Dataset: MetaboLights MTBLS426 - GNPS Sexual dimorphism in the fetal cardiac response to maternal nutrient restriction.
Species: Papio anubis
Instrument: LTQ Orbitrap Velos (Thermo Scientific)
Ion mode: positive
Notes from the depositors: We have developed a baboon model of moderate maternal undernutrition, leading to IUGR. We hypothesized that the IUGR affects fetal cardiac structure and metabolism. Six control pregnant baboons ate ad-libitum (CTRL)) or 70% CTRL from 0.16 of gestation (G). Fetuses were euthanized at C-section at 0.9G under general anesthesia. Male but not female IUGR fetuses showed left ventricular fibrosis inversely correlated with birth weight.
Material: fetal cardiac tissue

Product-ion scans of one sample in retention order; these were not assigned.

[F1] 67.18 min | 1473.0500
599.6605(46),600.6277(35),856.6298(5),873.5881(92),874.5891(100)

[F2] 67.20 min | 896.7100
217.2314(10),245.1824(8),259.1410(9),273.3128(10),313.3591(9),525.5640(11),551.6086(8),565.7131(17),591.7177(9),593.5584(10),613.6255(18),614.7081(9),615.8701(9),639.7740(9),640.7838(9),661.6295(13),797.8382(14),836.9416(13),837.8288(16),838.8911(29),879.0812(26),879.8827(100)

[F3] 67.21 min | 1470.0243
95.0850(5),176.9926(5),256.9587(14),263.2387(8),274.9692(100),599.5029(95),611.2231(5),877.4375(6)

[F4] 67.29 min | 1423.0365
541.2753(31),770.8325(33),795.2523(88),796.7888(30),864.5674(64),876.3419(44),907.5149(84),1040.1367(32),1061.0120(35),1094.0201(32),1122.4867(45),1154.1968(50),1186.0205(30),1249.3051(32),1324.9561(40),1363.5796(98),1364.5026(56),1369.7371(31),1387.5051(46),1391.4401(44),1404.6100(85),1405.4695(100)

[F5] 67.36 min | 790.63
184.0617(100),185.0486(11),605.7050(30),649.7114(24),730.6298(4),731.7180(7),747.6571(15)

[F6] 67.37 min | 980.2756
147.0655(13),149.0448(88),167.0552(15),207.0322(12),209.0111(5),221.0842(98),225.0428(68),239.0949(37),266.9988(14),281.0511(98),285.0097(39),299.0615(91),326.9651(12),341.0176(90),344.9761(19),355.0698(100),359.0286(88),400.9839(17),415.0369(53),418.9958(7),429.0884(26),475.0043(9)

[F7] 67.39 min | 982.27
149.0448(100),221.0842(87),222.0853(20),225.0429(60),239.0947(33),281.0511(75),282.0512(26),285.0098(35),299.0617(76),300.0622(26),301.0597(23),341.0177(64),342.0186(26),343.0160(28),355.0699(74),356.0698(26),357.0680(31),359.0283(64),360.0287(21),361.0259(28),415.0360(27),417.0363(20)

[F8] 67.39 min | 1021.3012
141.8445(4),204.1307(4),227.0237(4),328.9599(16),329.9601(30),330.9606(100),342.8690(5),388.0314(17),389.0332(33),390.0338(89),620.9774(5),749.9538(6),808.5978(11),819.5723(7),820.5840(28),838.6036(9),905.6044(4),948.8875(6),962.4134(4),962.5837(8),980.8331(5)

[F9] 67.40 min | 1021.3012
330.0609(8),331.0729(12),389.1566(11),390.1421(30),837.8179(14),838.8854(15),961.6993(40),962.8007(100),1003.0160(10),1004.0321(12)

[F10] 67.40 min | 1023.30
291.7828(15),330.9908(27),390.2103(26),391.1371(31),417.2867(16),461.3707(22),502.5234(21),639.5646(28),723.5044(21),739.9063(14),749.6514(12),839.8214(23),881.9666(18),949.1370(25),960.8649(13),963.7900(100),964.9193(56),986.4711(42),987.9672(15),1005.1024(48),1006.1658(76),1006.8110(14)

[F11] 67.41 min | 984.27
149.0447(100),151.0411(25),221.0842(67),223.0806(18),225.0426(57),227.0393(18),239.0949(21),281.0516(51),282.0506(27),283.0485(37),285.0098(31),287.0085(17),299.0616(47),300.0625(23),301.0594(35),341.0167(28),342.0177(20),343.0154(34),357.0677(18),359.0288(23),360.0286(26),361.0266(31)

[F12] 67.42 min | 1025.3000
286.0247(7),373.1928(13),390.0336(10),414.4228(18),420.2202(13),442.3269(34),577.5487(9),603.6784(21),605.8003(11),643.7731(12),820.9978(8),922.3648(7),940.0287(8),949.1228(11),965.7026(17),966.8123(24),981.2812(8),990.3281(9),995.2368(9),1006.9913(34),1008.0937(100),1009.2764(22)

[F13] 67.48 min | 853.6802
184.0328(12),579.7553(5),580.6913(5),670.6885(5),712.8273(32),793.7542(8),794.7366(100),795.8406(6),810.7478(16),836.0510(16),836.8997(9)

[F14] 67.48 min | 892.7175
184.0732(27),224.0915(6),226.1072(100),892.7169(74)

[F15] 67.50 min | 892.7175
224.0544(8),226.0576(100),538.4659(8),546.6942(12),577.6293(56),578.7229(7),579.6594(6),591.7407(19),593.7097(43),605.6589(15),606.5776(11),618.7561(14),619.6680(61),674.7144(9),742.7495(19),761.8102(16),810.8752(28),831.9422(8),833.7418(11),860.9149(6),874.7988(22),875.8735(39)

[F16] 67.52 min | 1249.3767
856.9255(5),1201.3344(100),1201.9728(4),1232.3153(6)

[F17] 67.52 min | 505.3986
95.0853(100),97.0653(34),97.1005(76),109.1008(84),111.1157(40),121.1012(58),123.1167(78),130.8260(36),135.1165(63),147.1167(34),153.1285(38),163.0157(44),182.1945(32),185.9194(28),194.9713(33),201.0507(31),217.0026(30),244.0161(34),283.0502(49),446.2839(40)

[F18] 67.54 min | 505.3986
163.1385(19),191.2375(43),223.2477(22),227.2297(76),235.2541(21),253.2581(20),263.2839(24),281.1719(39),283.1414(36),285.3483(25),301.1399(21),347.3775(18),379.2659(20),417.2545(32),421.5158(23),445.3527(38),446.4445(31),447.4129(29),463.7454(18),477.5782(23),488.7137(23),497.2345(100)

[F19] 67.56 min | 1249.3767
479.5489(4),607.5870(5),608.5330(6),643.1672(7),681.3990(5),756.5493(4),846.9003(5),870.1749(5),933.5657(9),959.1825(5),977.4307(5),1013.0954(4),1063.9440(5),1174.7264(5),1189.7025(9),1199.3109(14),1200.4028(100),1203.5402(12),1205.3004(5),1231.2598(27),1232.2223(9)

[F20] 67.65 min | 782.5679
183.9925(70),599.5982(23),641.5776(6),657.7653(4),722.6077(17),723.5791(100)

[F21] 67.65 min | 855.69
95.0856(9),184.0730(100),185.0763(10),241.7382(5),262.2555(6),334.9494(6),347.8377(6),361.1307(5),481.8927(6),564.6265(6),675.9995(6),682.5676(5),684.4460(5),771.9312(7),830.8363(7)

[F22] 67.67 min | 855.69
184.0695(11),557.4843(7),569.4170(7),577.7812(10),582.6941(11),599.6619(34),600.5749(20),606.7896(10),627.2133(8),672.7955(13),692.9664(26),714.8122(28),743.7937(7),770.9493(23),782.0889(12),796.0972(51),796.8806(100),797.8370(44),819.9344(10),837.9178(93),838.9172(62),840.1884(11)

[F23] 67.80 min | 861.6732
197.1245(31),355.2209(51),575.5853(46),576.6503(77),578.6426(12),601.8052(33),602.7281(46),603.7866(12),604.7567(30),605.6921(16),665.8203(15),677.8471(21),678.8783(13),737.7762(19),751.8468(13),797.8578(18),802.7475(33),811.9151(20),829.8599(67),830.8908(14),843.8295(100),844.9296(38)

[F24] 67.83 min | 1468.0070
491.5424(31),574.5879(44),580.4259(39),735.9419(31),745.0616(55),780.8462(27),851.4352(56),853.6257(31),857.7378(76),867.1108(40),870.2562(46),878.8047(70),895.7172(100),896.5942(45),1072.9493(38),1242.1245(26),1373.7317(44),1411.4565(80),1415.6010(36),1422.7191(26),1436.6520(55),1451.3298(62)

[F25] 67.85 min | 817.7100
184.0466(100),184.9981(23),186.0194(8),519.6898(4),520.5897(7),545.5931(5),546.6096(11),573.6038(5),574.6850(9),799.8406(26),800.8434(12)

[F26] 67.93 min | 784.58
184.0436(100),184.8780(4),262.2857(15),528.6370(34),600.7930(4),601.7457(4),724.7311(23),725.6802(27)

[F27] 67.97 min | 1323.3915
127.1047(4),163.0613(6),207.0697(4),223.0631(13),237.0791(100),238.0794(21),239.0760(10),316.8104(4),897.2619(4)

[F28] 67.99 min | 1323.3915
223.0633(14),225.0425(5),237.0793(100),238.0800(18),299.0643(5)

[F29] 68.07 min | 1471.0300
573.5411(49),592.7533(29),620.5076(33),702.5204(31),853.7649(40),867.7291(100),871.6023(29),872.7059(53),873.7267(44),874.7773(95),880.7889(31),891.6130(29),894.8981(30),911.0048(40),1076.8068(47),1155.4487(46),1165.1908(39),1212.0978(32),1288.0870(45),1411.2480(78),1412.4622(49),1453.6644(70)

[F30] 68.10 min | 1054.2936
149.0448(81),221.0843(90),222.0846(20),225.0429(57),226.0430(14),239.0951(34),266.9988(15),281.0512(76),282.0515(27),285.0096(42),299.0616(75),300.0619(23),341.0179(50),342.0183(21),344.9768(17),355.0699(100),356.0705(47),359.0288(52),360.0291(23),400.9844(15),415.0372(33),416.0374(18)
